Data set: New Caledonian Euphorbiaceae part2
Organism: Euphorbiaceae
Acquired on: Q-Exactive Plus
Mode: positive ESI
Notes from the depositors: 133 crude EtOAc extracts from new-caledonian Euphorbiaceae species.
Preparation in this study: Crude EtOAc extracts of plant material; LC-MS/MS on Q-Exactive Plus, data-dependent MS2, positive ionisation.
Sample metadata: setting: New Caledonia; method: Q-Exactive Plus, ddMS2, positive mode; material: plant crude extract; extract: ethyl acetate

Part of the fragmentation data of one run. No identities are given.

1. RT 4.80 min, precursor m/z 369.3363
{"ions": [[55.0549, 251], [57.0341, 88], [57.0705, 300], [65.0517, 89], [65.0554, 219], [67.0547, 459], [69.0705, 529], [71.0496, 88], [71.0859, 394], [79.0546, 230], [81.0703, 850], [83.0495, 214], [83.0860, 334], [85.1017, 94], [93.0702, 339], [95.0858, 1000], [97.0652, 176], [97.1014, 246], [105.0703, 160], [107.0859, 345], [109.1013, 496], [121.1015, 345], [123.1171, 160], [133.1014, 182], [135.1169, 171], [167.1432, 86], [197.1895, 201], [211.2058, 95]]}

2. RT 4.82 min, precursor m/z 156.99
{"ions": [[53.9396, 17], [60.9870, 11], [63.0026, 17], [72.9376, 20], [74.9380, 287], [78.9975, 128], [92.9484, 99], [97.0079, 229], [102.0917, 16], [106.9921, 687], [110.0715, 20], [113.9638, 18], [114.9651, 15], [115.9641, 1000], [116.9725, 19], [125.0025, 743], [126.9552, 22], [130.0076, 17], [133.9498, 11], [133.9745, 161], [142.0776, 17], [148.0181, 14], [156.9907, 11]]}

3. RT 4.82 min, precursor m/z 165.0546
{"ions": [[72.9376, 98], [79.0546, 26], [81.0701, 19], [84.9461, 40], [84.9600, 57], [90.9480, 38], [95.0493, 33], [95.0857, 28], [102.9565, 38], [107.0492, 26], [107.0857, 12], [109.0650, 23], [109.1011, 18], [113.9637, 265], [114.9672, 21], [115.9641, 1000], [116.9719, 267], [119.0855, 31], [120.0808, 41], [122.0357, 22], [123.0804, 32], [123.9547, 39], [131.9742, 48], [133.9745, 128], [142.9665, 234], [147.1165, 27], [150.0308, 126], [165.0544, 958]]}

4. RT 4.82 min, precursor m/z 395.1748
{"ions": [[57.0704, 14], [64.0465, 41], [64.0503, 59], [69.0704, 13], [81.0701, 25], [85.0653, 12], [93.0705, 10], [96.0811, 17], [98.0967, 1000], [99.1000, 16], [182.1537, 159], [197.2017, 58], [214.0278, 12], [294.0901, 12], [311.1166, 465], [312.1191, 16], [329.1960, 11], [377.3512, 15], [395.1729, 14]]}

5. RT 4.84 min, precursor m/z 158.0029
{"ions": [[55.9351, 130], [60.9869, 16], [63.0027, 15], [72.9377, 22], [74.9381, 99], [76.9335, 51], [78.9975, 196], [88.9688, 22], [90.9481, 33], [92.9484, 25], [94.9437, 16], [97.0079, 297], [102.0916, 42], [106.9922, 988], [107.9506, 21], [114.9718, 17], [115.9643, 260], [117.9596, 157], [125.0026, 1000], [128.9508, 150], [130.0081, 21], [133.9746, 42], [135.9453, 79], [135.9698, 27], [146.9613, 40], [148.0185, 15], [153.9557, 21], [158.0028, 23]]}

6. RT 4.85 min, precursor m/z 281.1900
{"ions": [[55.0550, 148], [69.0341, 129], [69.0705, 115], [83.0861, 132], [95.0859, 404], [107.0858, 292], [109.1015, 257], [133.1012, 176], [135.0805, 260], [147.0805, 161], [161.0960, 208], [173.0961, 486], [183.1165, 115], [185.0960, 213], [187.1117, 304], [197.0960, 404], [197.1324, 256], [199.1116, 472], [210.1035, 152], [211.1117, 883], [213.1273, 145], [225.1273, 1000], [226.1314, 122], [238.1349, 169], [239.1428, 540], [252.1512, 131], [266.1659, 121], [281.1899, 987]]}

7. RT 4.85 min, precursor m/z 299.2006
{"ions": [[55.0549, 138], [57.0706, 164], [81.0705, 115], [83.0860, 150], [85.0653, 141], [95.0858, 94], [99.0808, 103], [109.1014, 84], [147.0804, 841], [159.0809, 95], [161.0961, 149], [171.0804, 93], [173.0961, 447], [184.0882, 187], [185.0961, 119], [187.1117, 417], [197.0963, 128], [199.1118, 1000], [200.1156, 103], [201.1274, 397], [211.1116, 606], [213.1273, 615], [215.1424, 92], [225.1270, 270], [239.1429, 135], [241.1588, 89], [281.1897, 297], [299.2005, 261]]}

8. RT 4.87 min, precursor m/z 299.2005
{"ions": [[55.0549, 123], [57.0706, 168], [81.0703, 140], [83.0860, 175], [85.0653, 139], [95.0859, 118], [109.1014, 128], [147.0804, 850], [148.0840, 172], [161.0959, 161], [173.0961, 452], [184.0882, 223], [185.0951, 182], [187.1117, 410], [197.0960, 166], [199.1116, 1000], [200.1152, 259], [201.1275, 409], [202.1306, 137], [211.1118, 541], [212.1149, 149], [213.1272, 555], [214.1304, 158], [225.1270, 271], [239.1429, 160], [255.2097, 125], [281.1890, 228], [299.2003, 187]]}

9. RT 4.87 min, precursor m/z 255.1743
{"ions": [[57.0705, 59], [69.0705, 244], [72.0814, 64], [83.0860, 250], [95.0859, 40], [107.0858, 43], [147.0805, 67], [157.1011, 53], [171.0803, 179], [171.1169, 104], [173.0964, 153], [181.1011, 39], [184.0882, 184], [185.0961, 308], [185.1326, 58], [187.1119, 62], [197.1325, 40], [198.1041, 109], [199.1117, 1000], [200.1163, 86], [212.1195, 85], [213.1272, 450], [213.1615, 86], [214.1312, 45], [226.1355, 77], [227.1431, 60], [240.1507, 43], [255.1745, 622]]}

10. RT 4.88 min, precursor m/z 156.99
{"ions": [[53.9398, 17], [60.9867, 14], [63.0028, 13], [72.9376, 18], [74.9381, 300], [78.9975, 130], [92.9485, 94], [97.0080, 243], [102.0916, 18], [106.9922, 724], [110.0716, 20], [113.9638, 17], [114.9664, 15], [115.9643, 1000], [116.9728, 18], [125.0026, 776], [126.9556, 25], [130.0080, 16], [133.9746, 173], [142.0775, 14], [148.0191, 14], [156.9907, 10]]}

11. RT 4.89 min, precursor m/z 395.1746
{"ions": [[57.0705, 30], [81.0702, 28], [85.0650, 17], [95.0858, 10], [96.0809, 17], [98.0967, 1000], [99.1001, 11], [105.0703, 12], [182.1537, 139], [197.2006, 39], [293.1080, 11], [294.0911, 12], [311.1166, 498], [312.1196, 59]]}

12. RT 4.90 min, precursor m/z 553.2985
{"ions": [[104.1073, 7], [151.9646, 5], [184.0733, 8], [225.7473, 5], [253.9912, 6], [259.0782, 12], [264.1389, 5], [391.2445, 156], [392.2496, 11], [462.3164, 6], [553.2974, 1000]]}

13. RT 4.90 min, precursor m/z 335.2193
{"ions": [[71.9873, 63], [81.0705, 120], [93.0703, 91], [95.0860, 81], [121.1012, 58], [133.1008, 69], [147.1173, 64], [294.2420, 120], [335.2179, 1000]]}

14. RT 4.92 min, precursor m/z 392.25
{"ions": [[57.0706, 112], [67.0545, 13], [71.0861, 130], [95.0857, 14], [107.0853, 17], [149.0233, 1000], [150.0267, 119], [213.0797, 16], [229.0735, 19], [231.0903, 11], [392.2493, 84]]}

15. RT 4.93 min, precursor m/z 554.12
{"ions": [[119.0498, 21], [121.0289, 14], [145.0289, 7], [153.0186, 21], [254.0585, 13], [286.0497, 13], [386.0815, 14], [391.2456, 30], [401.1020, 91], [402.1063, 37], [435.0715, 118], [436.0753, 41], [511.1014, 22], [512.1071, 17], [521.0872, 120], [522.0906, 58], [537.0827, 321], [538.0867, 230], [539.0918, 74], [554.1172, 1000]]}

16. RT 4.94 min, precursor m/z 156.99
{"ions": [[53.9398, 14], [63.0027, 14], [72.9376, 19], [73.9382, 10], [74.9381, 301], [78.9975, 145], [92.9484, 102], [97.0079, 226], [102.0916, 21], [106.9922, 688], [110.0716, 23], [113.9638, 20], [114.9647, 14], [115.9642, 1000], [116.9730, 16], [125.0026, 734], [126.9555, 13], [130.0078, 18], [133.9501, 11], [133.9746, 161], [142.0775, 16], [148.0182, 13], [156.9908, 12]]}

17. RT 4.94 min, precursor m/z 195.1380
{"ions": [[67.0548, 631], [69.0705, 171], [79.0547, 382], [81.0340, 358], [81.0703, 1000], [83.0496, 283], [90.9482, 152], [91.0546, 303], [93.0703, 754], [95.0859, 523], [97.0652, 246], [107.0859, 395], [117.0701, 185], [118.9251, 217], [121.0649, 176], [121.1014, 154], [131.0853, 220], [133.1013, 317], [135.0441, 179], [135.0805, 148], [135.1168, 526], [149.1325, 201], [157.0108, 151], [159.1167, 271], [166.9953, 503], [177.1274, 184], [185.0058, 427], [195.1381, 239]]}

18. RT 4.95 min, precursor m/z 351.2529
{"ions": [[67.0548, 396], [69.0706, 151], [79.0548, 346], [81.0703, 558], [91.0546, 327], [93.0702, 743], [95.0859, 456], [105.0701, 609], [107.0858, 580], [109.1013, 304], [119.0857, 704], [121.1014, 620], [131.0854, 278], [133.1012, 848], [135.1167, 595], [145.1011, 367], [147.1168, 870], [149.1324, 370], [157.1009, 144], [159.1168, 354], [161.1324, 494], [171.1170, 249], [173.1324, 187], [175.1480, 187], [185.1326, 206], [199.1485, 151], [241.1951, 224], [259.2055, 1000]]}

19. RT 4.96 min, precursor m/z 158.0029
{"ions": [[55.9351, 125], [63.0027, 17], [72.9376, 18], [74.9380, 115], [76.9334, 57], [78.9975, 198], [88.9689, 22], [90.9480, 27], [92.9483, 38], [94.9439, 20], [97.0079, 315], [102.0916, 42], [106.9921, 1000], [107.9506, 22], [115.9642, 310], [116.9609, 17], [117.9595, 172], [125.0025, 995], [125.9611, 15], [128.9507, 147], [130.0078, 27], [133.9746, 45], [135.9452, 73], [135.9698, 29], [146.9612, 48], [148.0177, 17], [153.9557, 20], [158.0026, 23]]}

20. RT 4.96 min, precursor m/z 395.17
{"ions": [[57.0704, 16], [67.0546, 10], [69.0704, 14], [79.0547, 11], [81.0701, 14], [83.0857, 15], [85.0651, 12], [93.0699, 15], [95.0856, 32], [96.0810, 16], [98.0967, 1000], [99.1002, 16], [107.0856, 17], [121.1011, 14], [163.1482, 15], [180.1741, 32], [182.1537, 181], [197.2010, 495], [198.1850, 27], [198.2037, 12], [214.0273, 14], [294.0908, 16], [311.1168, 547], [312.1199, 39], [377.3520, 243], [378.3549, 15], [395.1731, 17]]}

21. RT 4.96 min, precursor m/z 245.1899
{"ions": [[81.0701, 260], [93.0703, 210], [95.0496, 218], [95.0860, 382], [105.0700, 228], [107.0857, 423], [109.1013, 253], [119.0855, 356], [121.1009, 274], [125.0961, 158], [131.0858, 160], [133.1012, 271], [143.0853, 390], [145.1011, 498], [147.1165, 308], [157.1010, 248], [159.1168, 319], [161.1327, 302], [166.9958, 170], [171.1165, 400], [185.1325, 366], [187.1476, 260], [199.1480, 502], [201.1638, 243], [212.8791, 153], [217.1945, 486], [227.1794, 951], [245.1894, 1000]]}

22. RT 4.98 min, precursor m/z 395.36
{"ions": [[57.0707, 18], [67.0550, 12], [69.0706, 12], [81.0705, 47], [83.0862, 11], [85.0653, 12], [95.0861, 14], [96.0812, 32], [98.0971, 1000], [99.1003, 40], [107.0859, 13], [109.1016, 11], [133.1014, 15], [163.1488, 16], [180.1751, 33], [182.1544, 144], [183.1595, 11], [197.2017, 631], [198.1857, 30], [198.2048, 47], [214.0284, 12], [293.1059, 14], [294.0910, 17], [311.1178, 549], [312.1204, 56], [377.3535, 285], [378.3559, 44], [395.3639, 207]]}

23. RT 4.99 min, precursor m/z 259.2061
{"ions": [[67.0549, 302], [69.0705, 177], [81.0706, 434], [91.0548, 324], [93.0705, 247], [95.0861, 370], [105.0704, 597], [107.0861, 321], [109.1015, 242], [119.0859, 737], [121.1012, 222], [131.0860, 260], [133.1014, 664], [143.0857, 200], [145.1015, 389], [147.1171, 583], [157.1013, 196], [159.1171, 524], [161.1325, 463], [171.1175, 275], [173.1329, 256], [175.1478, 201], [185.1329, 334], [199.1483, 199], [201.1641, 395], [207.8758, 181], [241.1953, 392], [259.2058, 1000]]}

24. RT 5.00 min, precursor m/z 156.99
{"ions": [[72.9376, 15], [74.9380, 334], [78.9975, 114], [92.9484, 98], [97.0079, 199], [102.0917, 17], [106.9922, 619], [110.0714, 21], [113.9637, 17], [114.9663, 12], [115.9642, 1000], [116.9724, 14], [125.0025, 669], [126.9556, 16], [130.0078, 15], [133.9746, 166], [142.0778, 14], [148.0184, 12], [156.9906, 12]]}

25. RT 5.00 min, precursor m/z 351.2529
{"ions": [[67.0549, 369], [69.0704, 192], [79.0547, 454], [81.0703, 582], [91.0545, 394], [93.0702, 830], [95.0858, 482], [105.0700, 554], [107.0857, 601], [109.1013, 191], [117.0699, 177], [119.0856, 804], [121.1012, 622], [131.0854, 312], [133.1011, 850], [135.1166, 639], [145.1010, 406], [147.1167, 897], [149.1323, 392], [159.1166, 435], [161.1322, 617], [171.1169, 248], [173.1319, 199], [175.1481, 262], [185.1321, 239], [199.1470, 170], [241.1948, 258], [259.2054, 1000]]}

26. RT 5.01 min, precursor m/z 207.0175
{"ions": [[57.0705, 10], [58.9041, 11], [67.0548, 12], [74.9376, 11], [79.0547, 12], [81.0700, 15], [84.9461, 11], [93.0705, 19], [95.0861, 44], [105.0703, 17], [107.0856, 20], [115.9641, 1000], [116.9722, 18], [119.0856, 26], [121.1007, 12], [123.0806, 22], [133.1012, 17], [133.9744, 188], [137.0953, 11], [147.1167, 16], [161.0958, 13], [161.1324, 25], [174.9850, 67], [184.9689, 329], [189.1271, 14], [189.1631, 14]]}

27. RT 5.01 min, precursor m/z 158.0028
{"ions": [[55.9351, 112], [60.9868, 16], [63.0028, 20], [72.9376, 14], [74.9380, 112], [76.9334, 54], [78.9974, 189], [88.9686, 18], [90.9480, 29], [92.9484, 35], [94.9437, 17], [97.0079, 321], [102.0916, 41], [106.9921, 1000], [107.9507, 20], [114.9715, 15], [115.9642, 278], [117.9596, 166], [125.0025, 996], [128.9507, 134], [130.0077, 20], [133.9745, 46], [135.9453, 71], [135.9698, 30], [146.9610, 40], [148.0181, 21], [153.9557, 19], [158.0026, 18]]}

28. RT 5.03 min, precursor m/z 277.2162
{"ions": [[55.0549, 222], [63.8841, 144], [67.0548, 394], [69.0705, 222], [71.0861, 85], [79.0548, 446], [81.0704, 516], [83.0860, 213], [91.0547, 151], [93.0703, 1000], [95.0859, 422], [97.1015, 100], [105.0702, 218], [107.0858, 717], [109.1013, 250], [111.0807, 149], [119.0857, 191], [121.1013, 605], [133.1013, 277], [135.1169, 646], [145.1012, 82], [147.1166, 159], [149.1324, 312], [161.1324, 148], [163.1485, 92], [175.1483, 83], [269.0445, 83], [277.2161, 396]]}

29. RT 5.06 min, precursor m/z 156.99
{"ions": [[53.9397, 12], [63.0028, 15], [72.9375, 16], [74.9381, 302], [78.9976, 121], [92.9485, 95], [97.0079, 201], [102.0917, 21], [106.9922, 642], [110.0716, 20], [113.9639, 15], [114.9665, 14], [115.9643, 1000], [116.9607, 13], [116.9729, 17], [125.0026, 662], [126.9553, 16], [130.0080, 16], [133.9747, 176], [142.0780, 13], [148.0181, 15]]}

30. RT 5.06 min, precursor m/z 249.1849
{"ions": [[69.0706, 126], [81.0703, 233], [93.0702, 142], [95.0859, 402], [105.0699, 137], [107.0858, 206], [109.1013, 367], [119.0855, 232], [121.1013, 220], [123.1167, 114], [125.0598, 39], [133.1012, 317], [135.1170, 141], [137.0598, 41], [147.1167, 409], [149.1327, 87], [153.0914, 69], [161.1325, 197], [175.1484, 70], [179.1066, 77], [189.1633, 165], [193.1226, 107], [203.1793, 1000], [204.1826, 99], [213.1638, 83], [226.9275, 74], [231.1739, 264], [249.1848, 304]]}
